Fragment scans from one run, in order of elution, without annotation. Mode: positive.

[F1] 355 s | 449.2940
156.1303 24
186.0915 23
213.0807 20
235.9441 19
239.9877 18
266.9113 19
283.1458 16
293.0437 17
311.0321 16
327.2191 23
405.1582 28
419.1642 24
443.1064 17
449.2878 100

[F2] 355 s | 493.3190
79.0135 15
147.1173 19
149.0136 16
205.0520 18
214.1512 17
256.8051 16
340.0553 16
361.2257 19
365.1363 16
420.1849 16
428.1768 23
453.9647 19
455.2378 16
493.3151 100

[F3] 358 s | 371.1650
52.0661 17
100.1126 39
109.0644 17
129.9177 14
142.1606 100
143.1671 45
150.1357 15
176.1758 14
202.1809 31
203.1778 15
224.0940 15
328.7725 15
351.1215 15
371.1622 21

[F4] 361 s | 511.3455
95.0908 9
145.1035 9
175.1653 9
235.2045 9
259.2120 14
273.1873 9
282.1917 9
425.3392 13
453.3270 12
471.3435 100
472.3495 30
493.3325 23
499.8229 10
511.3378 21

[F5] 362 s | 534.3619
149.1302 9
177.1635 8
471.3450 11
481.8267 8
490.8147 10
493.3265 65
494.3289 29
499.3240 8
499.8195 10
509.2947 22
511.3343 100
512.3392 44
513.3461 12
527.2919 18

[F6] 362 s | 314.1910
103.0510 47
131.9742 48
158.0809 48
182.1010 54
183.1112 53
215.1131 65
217.1320 53
218.1157 48
223.1422 54
241.1573 48
250.1548 100
259.1556 85
271.1711 53
283.1588 65

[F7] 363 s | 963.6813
471.3477 9
472.3488 4
493.3283 65
494.3320 29
495.3369 7
511.3389 100
512.3411 36
513.3439 4

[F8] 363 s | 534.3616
471.3418 7
490.8101 11
491.2795 7
493.3272 71
494.3288 34
495.3386 9
499.3298 10
499.8307 9
509.2975 10
511.3395 100
512.3441 38
513.3486 10
527.3048 9
528.3074 8

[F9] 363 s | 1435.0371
471.3437 11
472.3491 8
493.3277 76
494.3311 24
495.3304 6
511.3379 100
512.3416 37
513.3464 6
961.1555 4
963.6673 18
964.6704 10
965.6734 5

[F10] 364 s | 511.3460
107.0821 19
133.0992 18
140.0628 18
149.0960 27
261.1125 17
300.9769 18
303.2047 17
407.3269 23
471.3458 100
472.3489 30
493.3228 19
494.3231 26
500.8201 18
511.3391 54

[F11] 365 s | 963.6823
182.0220 6
268.9568 6
295.1047 5
415.7679 6
441.5276 6
471.3381 6
493.1927 6
493.3216 59
494.3283 45
510.4288 6
511.3364 100
512.3360 43
513.3423 11
726.4836 6

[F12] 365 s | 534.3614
173.1323 12
404.1900 12
419.3305 14
453.3346 14
469.9711 13
481.3001 15
493.3245 59
494.3366 30
495.3391 13
509.2917 15
511.3380 100
512.3434 35
513.3466 14
532.3649 16

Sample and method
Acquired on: maXis
Sample: extract: methanol; dose: 10 µM; run type: standard
Study: NIH Pharmacologically Active Library
